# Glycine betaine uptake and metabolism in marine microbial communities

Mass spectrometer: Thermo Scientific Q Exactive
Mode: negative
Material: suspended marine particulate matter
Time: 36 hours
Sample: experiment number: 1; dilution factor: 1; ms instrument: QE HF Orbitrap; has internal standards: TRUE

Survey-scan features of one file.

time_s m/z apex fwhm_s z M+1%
1036 92.024 6.0e5 4 - -
1036 82.029 4.8e5 5 - -
1036 99.019 2.4e5 24 - -
1036 111.019 1.9e5 16 - -
1036 111.055 1.8e5 18 - -
1036 173.046 1.3e5 8 - -
1036 123.019 1.1e5 6 - -
1037 232.924 1.1e5 8 - -
1037 171.138 1.1e5 12 - -
1038 112.985 1.6e5 8 - -
1038 244.903 1.3e5 35 - -
1039 157.012 1.0e5 8 - -
1040 60.958 1.9e5 6 - -
1040 198.956 1.3e5 21 - -
1040 87.019 1.1e5 9 - -
1041 115.039 1.8e5 106 - -
1042 114.935 1.8e5 38 - -
1042 174.974 8.4e4 7 - -
1043 162.959 1.4e5 28 - -
1045 140.965 4.2e5 113 - -
1045 108.019 2.3e5 16 - -
1045 198.078 2.2e5 12 - -
1045 202.073 1.7e5 15 - -
1045 183.067 1.1e5 8 - -
1046 171.067 4.5e5 15 - -
1046 73.028 2.5e5 35 - -
1046 137.940 1.1e5 7 - -
1047 121.051 6.1e5 8 - -
1047 157.051 5.9e5 9 - -
1047 105.045 5.3e5 7 - -
1047 90.009 4.1e5 10 - -
1047 162.066 3.1e5 11 - -
1047 189.077 2.9e5 7 - -
1047 172.062 2.7e5 18 - -
1047 187.062 2.3e5 8 - -
1047 149.046 2.1e5 6 - -
1047 146.071 2.0e5 4 - -
1047 144.056 2.0e5 19 - -
1047 119.024 1.5e5 9 - -
1047 245.914 1.4e5 8 - -
1047 190.073 1.3e5 5 - -
1047 137.035 1.3e5 8 - -
1047 103.998 1.1e5 11 - -
1048 122.035 4.8e5 7 - -
1048 99.019 1.6e5 20 - -
1049 60.967 2.6e5 7 - -
1050 96.056 1.4e5 14 - -
1050 257.921 1.6e5 7 - -
1051 198.956 1.2e5 18 - -
1051 315.884 1.2e5 7 - -
1051 112.984 1.1e5 19 - -
1052 213.073 1.6e5 10 - -
1052 203.928 1.4e5 19 - -
1053 101.034 9.1e4 8 - -
1054 75.993 3.0e5 56 - -
1056 60.967 2.2e5 8 - -
1056 137.035 1.8e5 5 - -
1056 92.049 1.7e5 114 - -
1056 88.003 1.4e5 18 - -
1056 228.932 1.2e5 6 - -
1057 132.983 5.6e5 170 - -
1057 227.976 2.3e5 22 - -
1058 286.888 1.3e5 9 - -
1059 253.903 1.8e5 33 - -
1060 184.937 1.2e5 23 - -
1061 245.914 1.3e5 6 - -
1062 133.984 1.6e5 36 - -
1064 148.961 4.1e5 172 - -
1064 80.916 1.2e5 11 - -
1065 173.977 1.5e5 19 - -
1065 119.024 1.4e5 12 - -
1066 61.017 3.7e5 18 - -
1066 206.952 2.3e5 35 - -
1067 94.029 9.1e4 9 - -
1067 116.933 8.1e4 8 - -
1067 91.021 2.1e5 57 - -
1068 256.911 2.2e5 41 - -
1068 60.978 1.8e5 13 - -
1069 122.035 4.7e5 9 - -
1069 66.009 4.2e5 6 - -
1069 147.067 2.3e5 25 - -
1069 137.035 1.9e5 27 - -
1069 152.046 1.5e5 8 - -
1069 96.008 1.4e5 7 - -
1069 135.055 1.0e5 8 - -
1070 92.024 5.8e5 9 - -
1070 148.051 5.6e5 6 - -
1070 157.051 3.7e5 10 - -
1070 65.997 3.1e5 8 - -
1070 149.046 2.0e5 8 - -
1070 162.959 1.4e5 19 - -
1070 96.056 1.2e5 8 - -
1070 129.091 1.2e5 31 - -
1070 138.030 1.0e5 7 - -
1072 90.009 2.9e5 21 - -
1072 146.071 2.6e5 11 - -
1072 202.073 1.8e5 12 - -
1072 245.914 1.5e5 18 - -
1073 60.957 2.4e5 10 - -
1073 214.081 2.0e5 16 - -
1073 239.924 1.2e5 8 - -
1074 80.011 1.7e5 39 - -
1074 103.998 9.9e4 8 - -
1075 61.036 3.2e5 49 - -
1075 137.940 2.1e5 31 - -
1076 135.944 3.4e5 96 - -
1076 203.929 2.1e5 21 - -
1076 165.019 1.8e5 95 - -
1076 105.935 1.2e5 11 - -
1077 121.051 5.4e5 6 - -
1077 189.077 2.4e5 18 - -
1077 116.024 1.3e5 9 - -
1077 122.966 1.2e5 35 - -
1077 184.937 1.0e5 8 - -
1077 191.093 1.0e5 9 - -
1078 232.924 1.8e5 12 - -
1078 240.946 8.6e4 11 - -
1079 227.973 2.1e5 31 - -
1079 94.029 9.5e4 7 - -
1080 125.035 2.1e5 16 - -
1080 138.019 1.2e5 13 - -
1081 272.924 1.8e5 16 - -
1081 236.915 1.1e5 18 - -
1083 339.904 1.2e5 16 - -
1083 171.138 1.1e5 20 - -
1084 172.976 3.4e5 259 - -
1084 244.904 1.6e5 17 - -
1085 145.097 1.8e5 36 - -
1085 117.018 1.5e5 12 - -
1086 346.877 1.3e5 18 - -
1087 61.017 2.6e5 17 - -
1087 60.967 1.9e5 24 - -
1088 162.959 1.4e5 13 - -
1089 72.008 1.4e5 6 - -
1090 122.035 6.1e5 4 - -
1090 131.035 6.1e5 5 - -
1090 136.051 6.1e5 6 - -
1090 120.056 5.9e5 8 - -
1090 105.045 5.8e5 6 - -
1090 92.024 5.7e5 5 - -
1090 163.062 5.6e5 6 - -
1090 82.029 4.8e5 4 - -
1090 134.035 4.6e5 4 - -
1090 123.055 4.0e5 8 - -
1090 86.024 4.0e5 8 - -
1090 81.045 4.0e5 10 - -
1090 95.024 3.1e5 4 - -
1090 175.062 3.0e5 7 - -
1090 124.051 2.7e5 11 - -
1090 110.035 2.7e5 5 - -
1090 125.035 2.5e5 9 - -
1090 111.019 1.8e5 8 - -
1090 222.930 9.1e4 10 - -
1091 118.040 5.9e5 7 - -
1091 171.067 5.9e5 6 - -
1091 130.040 5.8e5 8 - -
1091 133.051 4.4e5 8 - -
1091 138.066 2.0e5 14 - -
1091 248.922 1.6e5 25 - -
1091 184.062 1.5e5 11 - -
1091 110.024 1.3e5 7 - -
1091 173.977 1.1e5 9 - -
1092 98.966 1.7e5 101 - -
1092 245.914 1.2e5 11 - -
1096 133.040 2.5e5 8 - -
1096 60.979 2.3e5 14 - -
1096 160.051 2.2e5 11 - -
1096 144.056 2.2e5 14 - -
1096 173.046 1.7e5 9 - -
1097 190.974 2.2e5 21 - -
1098 61.999 1.6e5 5 - -
1099 286.889 1.6e5 17 - -
1100 162.959 1.7e5 24 - -
1100 63.999 1.5e5 71 - -
1100 138.019 1.0e5 12 - -
1100 118.040 5.2e5 8 - -
1100 159.067 4.7e5 7 - -
1100 175.062 3.9e5 9 - -
1100 108.019 3.7e5 6 - -
1100 90.009 3.4e5 8 - -
1100 99.019 3.2e5 21 - -
1100 61.005 2.7e5 14 - -
1100 161.046 2.5e5 32 - -
1100 166.061 2.2e5 12 - -
1100 227.970 2.1e5 19 - -
1102 105.935 1.1e5 16 - -
1103 185.082 9.0e4 8 - -
1104 249.970 1.4e5 32 - -
1104 184.937 1.4e5 5 - -
1105 304.920 1.6e5 39 - -
1106 253.903 1.8e5 13 - -
1106 141.000 8.5e4 12 - -
1107 256.946 1.3e5 5 - -
1107 322.919 1.3e5 12 - -
1108 110.035 4.2e5 7 - -
1108 65.997 4.1e5 14 - -
1108 140.046 2.1e5 15 - -
1108 236.915 1.2e5 19 - -
1108 166.053 1.2e5 13 - -
1108 112.998 1.1e5 11 - -
1108 127.050 9.7e4 6 - -
1109 80.011 1.7e5 5 - -
1109 257.921 1.3e5 26 - -
1110 203.928 1.4e5 23 - -
1111 61.027 2.5e5 25 - -
1111 137.939 1.2e5 17 - -
1112 227.974 2.1e5 16 - -
1114 61.027 3.4e5 12 - -
1114 165.077 1.1e5 10 - -
1114 100.003 9.7e4 8 - -
1115 61.004 2.2e5 19 - -
1115 184.937 1.2e5 5 - -
1116 131.035 5.5e5 19 - -
1116 124.051 4.0e5 19 - -
1116 149.046 3.4e5 7 - -
1116 108.019 3.3e5 6 - -
1116 177.077 3.0e5 18 - -
1116 198.078 2.2e5 19 - -
1116 216.089 2.0e5 17 - -
1116 96.008 1.8e5 8 - -
1116 119.024 1.7e5 18 - -
1116 116.024 1.1e5 16 - -
1116 134.071 1.0e5 10 - -
1117 111.055 3.0e5 8 - -
1117 101.023 1.6e5 108 - -
1117 89.023 9.3e4 8 - -
1118 166.061 1.5e5 16 - -
1119 60.967 1.8e5 19 - -
1119 322.919 1.1e5 5 - -
1119 253.903 9.9e4 4 - -
1120 227.970 1.8e5 16 - -
1121 61.027 3.2e5 37 - -
1121 61.017 3.1e5 26 - -
1121 61.999 2.0e5 16 - -
1122 201.078 1.9e5 14 - -
1122 173.046 1.7e5 16 - -
1122 286.889 1.2e5 7 - -
1122 249.921 1.1e5 8 - -
1123 141.000 1.1e5 8 - -
1124 90.009 3.1e5 15 - -
1124 146.071 2.1e5 20 - -
1124 210.078 1.9e5 7 - -
1124 228.089 1.3e5 8 - -
1124 117.018 1.2e5 23 - -
1124 166.053 1.1e5 6 - -
1125 173.104 3.5e5 21 - -
1126 203.928 2.0e5 10 - -
1126 135.055 1.4e5 10 - -
1126 138.019 1.1e5 8 - -
1126 200.057 1.0e5 11 - -
1126 88.003 1.0e5 6 - -
1127 134.035 4.7e5 7 - -
1127 346.877 1.4e5 8 - -
1127 96.056 1.3e5 4 - -
1127 157.012 1.1e5 8 - -
1128 60.980 3.0e5 4 - -
1128 80.011 1.5e5 16 - -
1129 72.008 1.4e5 20 - -
1130 188.954 2.3e5 46 - -
1130 100.039 1.9e5 21 - -
1132 129.091 1.5e5 25 - -
1132 112.998 9.2e4 8 - -
1132 132.983 5.6e5 147 - -
1132 61.005 1.9e5 10 - -
1132 87.019 1.5e5 99 - -
1132 304.920 1.5e5 31 - -
1135 107.024 5.7e5 5 - -
1135 131.035 5.2e5 6 - -
1135 108.019 4.8e5 5 - -
1135 152.046 2.7e5 21 - -
1135 61.006 1.8e5 9 - -
1135 113.035 1.2e5 10 - -
1136 227.973 2.0e5 16 - -
1136 213.073 1.6e5 7 - -
1136 244.903 1.4e5 10 - -
1136 105.935 1.2e5 20 - -
1137 60.957 3.2e5 26 - -
1137 88.003 1.5e5 18 - -
1137 322.919 1.1e5 9 - -
1137 89.023 1.1e5 9 - -
1138 60.967 1.4e5 4 - -
1140 133.984 1.6e5 64 - -
1141 146.024 1.1e5 18 - -
1142 248.922 1.6e5 22 - -
1143 65.997 4.8e5 6 - -
1143 108.019 4.7e5 6 - -
1143 111.055 4.3e5 8 - -
1143 82.040 4.2e5 7 - -
1143 162.066 4.0e5 13 - -
1143 138.066 3.6e5 7 - -
1143 93.008 2.8e5 16 - -
1143 166.062 2.5e5 8 - -
1143 216.089 2.4e5 10 - -
1143 190.073 2.1e5 17 - -
1143 150.030 2.1e5 7 - -
1143 123.019 1.7e5 8 - -
1143 122.966 9.3e4 7 - -
1144 198.078 2.7e5 18 - -
1144 101.060 1.9e5 65 - -
1144 289.897 1.1e5 11 - -
1145 110.035 5.2e5 8 - -
1145 150.066 4.9e5 12 - -
1145 147.067 4.0e5 8 - -
1145 97.040 3.9e5 7 - -
1145 111.019 3.2e5 8 - -
1145 173.082 2.8e5 8 - -
1145 160.051 2.7e5 11 - -
1145 116.024 2.5e5 11 - -
1145 137.035 2.4e5 26 - -
1145 161.046 2.3e5 28 - -
1145 173.046 2.2e5 23 - -
1145 96.008 2.0e5 10 - -
1145 158.046 1.3e5 10 - -
1145 98.966 1.3e5 9 - -
1147 101.023 1.6e5 74 - -
1148 61.017 3.7e5 9 - -
1148 60.957 2.4e5 13 - -
1148 60.967 2.1e5 12 - -
1148 60.974 1.6e5 8 - -
1148 286.889 1.5e5 18 - -
1148 61.009 1.3e5 9 - -
1149 90.009 6.1e5 10 - -
1149 171.067 5.8e5 14 - -
1149 133.051 5.4e5 4 - -
1149 175.062 4.9e5 4 - -
1149 159.067 4.8e5 9 - -
1149 189.078 4.2e5 9 - -
1149 186.078 3.7e5 21 - -
1149 202.073 2.7e5 38 - -
1149 146.035 2.7e5 22 - -
1149 119.024 2.4e5 12 - -
1149 201.078 2.2e5 19 - -
1149 228.089 1.7e5 7 - -
1149 117.018 1.3e5 42 - -
1150 162.959 1.3e5 16 - -
1152 133.984 1.4e5 27 - -
1153 66.009 4.6e5 10 - -
1153 124.051 3.5e5 11 - -
1153 134.071 1.5e5 8 - -
1153 178.061 1.4e5 20 - -
1153 166.053 1.3e5 9 - -
1154 253.903 1.3e5 8 - -
1155 256.947 1.6e5 46 - -
1155 127.050 1.1e5 13 - -
1155 184.937 8.1e4 6 - -
1155 315.884 7.9e4 10 - -
1156 114.018 2.2e5 69 - -
1156 152.046 1.9e5 5 - -
1156 100.039 1.1e5 34 - -
1157 227.972 2.1e5 46 - -
1157 146.071 1.5e5 16 - -
1158 61.027 2.7e5 10 - -
1158 98.966 1.7e5 63 - -
1159 61.999 1.8e5 7 - -
1159 172.062 1.4e5 7 - -
1159 137.939 7.2e4 8 - -
1161 134.981 1.7e5 21 - -
1162 162.959 1.8e5 6 - -
1163 61.004 4.8e5 6 - -
1163 60.979 3.1e5 8 - -
1163 266.909 1.3e5 19 - -
1164 61.003 2.1e5 6 - -
1166 60.967 2.6e5 22 - -
1166 137.940 1.4e5 14 - -
1169 61.010 1.8e5 12 - -
1169 286.889 1.5e5 8 - -
1169 216.089 1.0e5 7 - -
1169 138.019 9.7e4 8 - -
1170 312.902 1.2e5 24 - -
1171 100.003 1.5e5 9 - -
1171 338.896 1.3e5 9 - -
1171 88.003 1.3e5 17 - -
1172 289.898 9.1e4 8 - -
1173 66.009 4.4e5 10 - -
1173 65.997 2.1e5 9 - -
1173 84.008 1.3e5 5 - -
1173 146.035 1.2e5 7 - -
1174 72.008 1.4e5 12 - -
1174 232.924 1.3e5 15 - -
1175 165.019 1.1e5 9 - -
1176 346.877 1.6e5 10 - -
1176 184.062 1.2e5 23 - -
1176 173.977 1.0e5 11 - -
1177 119.024 1.7e5 19 - -
1177 304.921 1.4e5 22 - -
1177 223.925 1.0e5 5 - -
1178 61.998 2.0e5 9 - -
1178 134.981 1.5e5 12 - -
1178 257.921 1.5e5 10 - -
1179 60.978 2.2e5 8 - -
1180 245.914 1.7e5 30 - -
1181 253.903 2.3e5 9 - -
1181 84.008 1.7e5 8 - -
1182 236.915 1.8e5 22 - -
1182 248.922 1.7e5 26 - -
1183 66.009 4.9e5 15 - -
1183 65.997 3.7e5 7 - -
1183 93.008 2.7e5 10 - -
1183 187.062 2.6e5 10 - -
1183 144.056 2.2e5 73 - -
